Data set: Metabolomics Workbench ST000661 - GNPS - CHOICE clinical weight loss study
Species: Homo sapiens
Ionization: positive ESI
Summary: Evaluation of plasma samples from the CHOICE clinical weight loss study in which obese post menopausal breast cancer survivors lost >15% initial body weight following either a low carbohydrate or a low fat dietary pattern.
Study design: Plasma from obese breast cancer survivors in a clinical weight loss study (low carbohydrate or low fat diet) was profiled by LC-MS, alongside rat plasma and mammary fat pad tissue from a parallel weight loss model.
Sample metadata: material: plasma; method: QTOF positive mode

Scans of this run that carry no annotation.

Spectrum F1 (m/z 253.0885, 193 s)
# dominant (over 70%)
195.0359,116.9688
# major (30 to 70%)
59.0645
# minor (10 to 30%)
253.0886
# trace (up to 10%)
134.9783,88.9387,114.9531,152.9891

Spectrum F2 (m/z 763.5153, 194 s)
# dominant (over 70%)
763.5150
# minor (10 to 30%)
727.5369,309.2115,635.4891,401.2564
# trace (up to 10%)
653.4977,383.2462,653.5192,419.2227,722.4634,569.2919,580.4189,635.5227,704.3928,475.3131,365.2354,719.5659,704.3802

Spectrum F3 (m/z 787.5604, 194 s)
# dominant (over 70%)
787.5561
# major (30 to 70%)
443.2672,727.5361
# minor (10 to 30%)
309.2097
# trace (up to 10%)
383.2477,635.4887,653.5005,401.2661,667.5195,503.1980,705.4634,184.0708

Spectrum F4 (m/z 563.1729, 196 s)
# dominant (over 70%)
563.1723
# minor (10 to 30%)
117.0109,533.1605
# trace (up to 10%)
481.2086,507.1180,417.1585,323.2208,561.3816,195.0320,503.1996,147.0223,371.0504,89.0174,503.2700,441.9962,335.1857,201.0669

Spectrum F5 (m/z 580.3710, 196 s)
# dominant (over 70%)
195.0361
# major (30 to 70%)
219.1742
# trace (up to 10%)
539.2521,116.9682,520.2691,580.3768,562.4868,506.3553

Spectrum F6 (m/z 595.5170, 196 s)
# dominant (over 70%)
401.1926
# minor (10 to 30%)
542.4600,578.4916,577.4902,559.4786,560.4719
# trace (up to 10%)
289.0686,560.4979,184.0692,535.3721,577.4754,535.4351,535.2543,535.2892,560.4860,475.3644,488.0462

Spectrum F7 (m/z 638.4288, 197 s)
# dominant (over 70%)
638.4265
# minor (10 to 30%)
59.0639,518.2582
# trace (up to 10%)
582.2382,578.2861,582.2595,504.2350,517.2540,59.0781,518.2349,146.8778,577.2678,581.2382,526.1780,526.2007,525.1658,504.2490,337.0282

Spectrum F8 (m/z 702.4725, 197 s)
# dominant (over 70%)
702.4727
# minor (10 to 30%)
184.0727
# trace (up to 10%)
418.0487,184.0966

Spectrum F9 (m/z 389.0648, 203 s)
# dominant (over 70%)
195.0360
# major (30 to 70%)
116.9684
# minor (10 to 30%)
371.0542
# trace (up to 10%)
134.9786,389.0655,152.9894

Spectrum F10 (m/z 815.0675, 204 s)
# dominant (over 70%)
603.0274,621.0341,797.0546
# major (30 to 70%)
427.0109,815.0687
# trace (up to 10%)
445.0162,324.9080,603.0748,500.9408,324.9187,342.9259,639.0453

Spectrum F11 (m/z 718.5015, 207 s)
# dominant (over 70%)
718.5032
# minor (10 to 30%)
184.0718

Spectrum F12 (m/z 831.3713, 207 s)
# dominant (over 70%)
831.3724
# minor (10 to 30%)
195.0388,619.0062,637.3380,813.0466
# trace (up to 10%)
618.0045,441.9760,442.9980,637.3652,813.0272,813.1077,195.0642,581.2678

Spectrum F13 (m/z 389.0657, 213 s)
# dominant (over 70%)
195.0363
# major (30 to 70%)
116.9689
# minor (10 to 30%)
371.0554
# trace (up to 10%)
389.0656,134.9786,152.9889,329.0075

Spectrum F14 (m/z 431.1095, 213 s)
# dominant (over 70%)
237.0838,195.0374
# minor (10 to 30%)
431.1102,116.9696
# trace (up to 10%)
134.9801,177.0322,328.9712,152.9847

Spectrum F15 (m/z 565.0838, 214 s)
# dominant (over 70%)
371.0555
# minor (10 to 30%)
195.0350,329.0070,565.0837
# trace (up to 10%)
310.9972,116.9680,268.9498,353.0369

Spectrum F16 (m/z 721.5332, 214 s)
# dominant (over 70%)
721.5311
# minor (10 to 30%)
704.5139,451.2141
# trace (up to 10%)
59.0741,661.3431,59.0622,369.1819,184.0734

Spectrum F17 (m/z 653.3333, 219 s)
# dominant (over 70%)
653.3306,369.1832,597.2205
# major (30 to 70%)
447.1671,541.1527
# minor (10 to 30%)
621.2985,597.2631,541.1769
# trace (up to 10%)
181.0285,353.0192,329.0996,181.0414,409.0791,485.0956

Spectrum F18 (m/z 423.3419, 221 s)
# dominant (over 70%)
423.3435
# minor (10 to 30%)
195.0400
# trace (up to 10%)
116.9685,323.1245,232.9808,84.0787

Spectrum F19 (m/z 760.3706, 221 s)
# dominant (over 70%)
704.3162
# major (30 to 70%)
760.3757
# minor (10 to 30%)
648.2625,486.1528,566.0952,372.0580
# trace (up to 10%)
592.1808,163.1124,486.1376,700.1773,700.3416,592.1614,542.2050,219.1754,184.0766,195.0358,371.0539,119.0834

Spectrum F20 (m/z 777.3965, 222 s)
# dominant (over 70%)
704.3162,760.3768
# minor (10 to 30%)
163.1138,583.2499
# trace (up to 10%)
486.1397,648.2726,760.4254,583.2637,592.1898,219.1766,717.4545

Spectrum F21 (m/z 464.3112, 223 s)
# dominant (over 70%)
447.2886
# major (30 to 70%)
423.3222
# minor (10 to 30%)
195.0372,181.0239,464.3118,447.3945
# trace (up to 10%)
126.0265,343.0138,423.7839,343.0386

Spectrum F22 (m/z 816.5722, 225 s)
# dominant (over 70%)
816.5735
# minor (10 to 30%)
798.5592,184.0742
# trace (up to 10%)
185.0752,814.0135,798.4332

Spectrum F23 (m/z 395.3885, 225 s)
# dominant (over 70%)
395.3914
# major (30 to 70%)
201.0446
# minor (10 to 30%)
140.9903,69.0711,283.2683,294.0081
# trace (up to 10%)
137.1320,85.1029,123.1145,205.1949,167.1417,359.3506,232.9807,83.0869,57.0715

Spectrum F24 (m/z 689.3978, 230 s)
# dominant (over 70%)
195.0353
# major (30 to 70%)
689.3960
# trace (up to 10%)
116.9690,633.2372,633.2545,687.2098

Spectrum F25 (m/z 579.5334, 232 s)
# dominant (over 70%)
579.5300
# major (30 to 70%)
561.4882
# minor (10 to 30%)
543.4678
# trace (up to 10%)
253.2552

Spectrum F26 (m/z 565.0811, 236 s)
# dominant (over 70%)
371.0537
# minor (10 to 30%)
195.0352,329.0067
# trace (up to 10%)
565.0811,310.9976,268.9510,353.0443

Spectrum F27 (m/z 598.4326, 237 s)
# dominant (over 70%)
405.3728,598.4254
# minor (10 to 30%)
545.3839
# trace (up to 10%)
581.4163,429.3784,405.4013

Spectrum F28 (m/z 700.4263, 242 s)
# dominant (over 70%)
700.4339
# minor (10 to 30%)
659.2921,580.5297
# trace (up to 10%)
602.5239,482.2791,264.0911

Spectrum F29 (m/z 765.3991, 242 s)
# dominant (over 70%)
748.3692
# major (30 to 70%)
542.2092
# minor (10 to 30%)
765.4081,378.1779,486.1476
# trace (up to 10%)
705.2635,571.3913,571.1654,353.1879,486.1716,294.0875

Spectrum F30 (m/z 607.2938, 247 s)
# dominant (over 70%)
413.2653
# major (30 to 70%)
217.0179
# minor (10 to 30%)
413.0539,607.2916
# trace (up to 10%)
589.0507,371.0626,329.0109,195.0355

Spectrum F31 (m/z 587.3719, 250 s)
# dominant (over 70%)
587.3699
# major (30 to 70%)
195.0364
# minor (10 to 30%)
393.0376,393.2993
# trace (up to 10%)
217.0175,393.0543,116.9698,569.1512,482.9912,477.2059,196.0466,197.0433,569.2639,484.9593,393.3571,134.9794

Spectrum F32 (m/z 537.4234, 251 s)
# dominant (over 70%)
537.4261
# major (30 to 70%)
195.0367,59.0634
# minor (10 to 30%)
477.3190

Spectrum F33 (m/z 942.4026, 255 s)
# dominant (over 70%)
942.3942
# major (30 to 70%)
195.0375
# minor (10 to 30%)
748.3853,736.2390
# trace (up to 10%)
116.9682,542.2205

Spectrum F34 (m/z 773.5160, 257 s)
# dominant (over 70%)
579.4593
# major (30 to 70%)
184.0742,713.3942
# minor (10 to 30%)
715.4528,195.0417,771.1088,185.0825
# trace (up to 10%)
737.4754,713.4978

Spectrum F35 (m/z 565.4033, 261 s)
# dominant (over 70%)
371.0544
# major (30 to 70%)
195.0358
# minor (10 to 30%)
565.4048,329.0079
# trace (up to 10%)
310.9965,116.9682,268.9516,353.0435,283.2032

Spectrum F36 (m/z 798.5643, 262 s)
# dominant (over 70%)
798.5573
# minor (10 to 30%)
780.5514,184.0725
# trace (up to 10%)
614.4713,739.4875,780.5101,639.4901,500.2009,219.1715

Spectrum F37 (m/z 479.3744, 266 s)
# dominant (over 70%)
479.3693
# major (30 to 70%)
419.3508
# minor (10 to 30%)
195.0357,461.3644,372.1029,223.0686,127.0736
# trace (up to 10%)
155.0722,151.0761,281.0490,446.3960,207.0355,283.2334,243.2253,129.0563,57.0759,461.3842,435.3853

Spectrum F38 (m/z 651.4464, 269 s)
# dominant (over 70%)
457.3253,184.0734,217.0186
# major (30 to 70%)
416.2556,219.1748,457.3626,220.0806,185.0734
# minor (10 to 30%)
198.0877,202.0674,198.0802,285.1107
# trace (up to 10%)
125.0266,552.3851,130.0244,221.0794,455.9131,198.0939

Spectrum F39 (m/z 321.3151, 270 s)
# dominant (over 70%)
321.3194
# minor (10 to 30%)
303.3009,239.0024,83.0863
# trace (up to 10%)
97.1015,81.0709

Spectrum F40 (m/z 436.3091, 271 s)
# dominant (over 70%)
436.3101
# major (30 to 70%)
376.2890
# minor (10 to 30%)
338.2465,292.1939,267.1637
# trace (up to 10%)
418.3359,153.0546

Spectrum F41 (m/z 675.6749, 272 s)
# dominant (over 70%)
184.0735,338.3416
# major (30 to 70%)
185.0751
# minor (10 to 30%)
675.6750,186.0785
# trace (up to 10%)
657.5123,124.9999,303.3025,321.3179,111.1179

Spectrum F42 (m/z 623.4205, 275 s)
# dominant (over 70%)
195.0359,623.4260
# minor (10 to 30%)
371.0555,116.9706,606.3327,606.4642,605.4538
# trace (up to 10%)
563.1036,545.2852,606.3097,353.1967,269.1315

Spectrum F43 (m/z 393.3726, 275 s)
# dominant (over 70%)
393.3772,109.1018,149.0231
# minor (10 to 30%)
376.2614,195.0370,267.2742,67.0562,217.0173
# trace (up to 10%)
150.0232,232.9836,81.0735,69.0724,67.0672,199.1437,116.9738,167.0328,310.1629,71.0869

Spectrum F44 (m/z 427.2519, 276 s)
# dominant (over 70%)
427.2524
# major (30 to 70%)
247.0617
# minor (10 to 30%)
179.0013,164.9862
# trace (up to 10%)
232.9825,217.0142

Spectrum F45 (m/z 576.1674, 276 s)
# dominant (over 70%)
479.0807,520.1057,576.1700
# major (30 to 70%)
463.0550
# minor (10 to 30%)
299.0312
# trace (up to 10%)
315.0604,481.0656,497.0993,491.0166,423.0183,315.0850

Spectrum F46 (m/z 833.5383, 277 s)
# dominant (over 70%)
417.1585,592.2632
# major (30 to 70%)
498.2219
# minor (10 to 30%)
184.0709,486.2163,815.5603,219.1742,704.3890,773.3376
# trace (up to 10%)
592.2921,648.3165,774.4402,107.0513,380.1799,361.1009

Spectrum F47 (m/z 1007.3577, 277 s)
# dominant (over 70%)
1007.3546
# major (30 to 70%)
895.2327
# minor (10 to 30%)
951.2957
# trace (up to 10%)
479.0790,1004.1104

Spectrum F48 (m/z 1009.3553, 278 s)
# dominant (over 70%)
1009.3548
# minor (10 to 30%)
897.2374,953.2983
# trace (up to 10%)
895.2294,481.0780,896.2339,195.0380,621.0408,952.2950,389.0649,481.1045,480.0833,479.0769,896.2646,797.0621,1006.1653

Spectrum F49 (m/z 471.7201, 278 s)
# dominant (over 70%)
271.2483
# major (30 to 70%)
270.2440
# trace (up to 10%)
289.2508,288.2529,227.2023,88.0792

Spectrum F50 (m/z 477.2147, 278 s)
# dominant (over 70%)
417.1570
# major (30 to 70%)
335.1790
# minor (10 to 30%)
279.1140,361.0967,223.0504,215.1418,305.0300,159.0846,271.2016
# trace (up to 10%)
243.1792,305.0468,279.1368,147.0184,231.1722

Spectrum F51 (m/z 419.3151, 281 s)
# dominant (over 70%)
419.3209
# major (30 to 70%)
149.0253,127.1482
# minor (10 to 30%)
85.1056,71.0877,275.1643
# trace (up to 10%)
293.1941,275.1871,293.1699,57.0720,71.1033,121.0332,127.1684

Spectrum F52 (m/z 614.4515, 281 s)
# dominant (over 70%)
614.4487
# major (30 to 70%)
555.3762
# minor (10 to 30%)
241.0686
# trace (up to 10%)
223.0507,453.1328,205.0397,104.1113,223.0633,147.0230,215.1470

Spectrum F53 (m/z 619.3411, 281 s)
# dominant (over 70%)
619.3381,565.2531
# major (30 to 70%)
509.1696

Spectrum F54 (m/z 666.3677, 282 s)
# dominant (over 70%)
621.3087,666.3671
# minor (10 to 30%)
509.1848
# trace (up to 10%)
565.2492,453.1202,433.1499,335.1734,279.1143,223.0519

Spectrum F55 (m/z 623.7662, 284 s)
# dominant (over 70%)
511.1891,567.2519
# major (30 to 70%)
510.1852
# minor (10 to 30%)
455.1252,454.1265,566.2507,223.0515,224.0548,280.1183,336.1806,337.1819,279.1126
# trace (up to 10%)
435.1589,434.1577,398.0585,272.2091,453.1214,225.0579

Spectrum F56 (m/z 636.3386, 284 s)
# dominant (over 70%)
621.3083
# major (30 to 70%)
623.3149
# minor (10 to 30%)
621.2549,619.3023,271.2090
# trace (up to 10%)
379.0941

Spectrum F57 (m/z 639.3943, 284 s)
# dominant (over 70%)
622.3135
# major (30 to 70%)
566.2512,510.1891
# minor (10 to 30%)
509.1858,454.1266
# trace (up to 10%)
336.1814,623.3721,565.2482,453.1233,335.1775,279.1149,223.0525,280.1184,621.3099,272.2096,271.2061,224.0556,620.3439

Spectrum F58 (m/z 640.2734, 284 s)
# dominant (over 70%)
623.3160
# minor (10 to 30%)
511.1907,567.2530,510.1888,622.3132
# trace (up to 10%)
566.2506,454.1271,455.1286,509.1847,223.0522,336.1815,280.1186,279.1150,224.0557,453.1217,337.1833,272.2089

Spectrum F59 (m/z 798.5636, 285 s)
# dominant (over 70%)
798.5588
# major (30 to 70%)
780.5504
# minor (10 to 30%)
184.0728
# trace (up to 10%)
556.5390,796.0692,770.5074,720.3037,125.0004,796.0235

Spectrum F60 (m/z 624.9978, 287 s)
# dominant (over 70%)
565.2510
# major (30 to 70%)
512.1934
# minor (10 to 30%)
568.2532,511.1927,455.1230,567.2512,281.1204,237.0844,513.1908,510.1882
# trace (up to 10%)
520.9064,509.1771,273.2100,456.1295,431.1126,335.1784,279.1137,147.1184
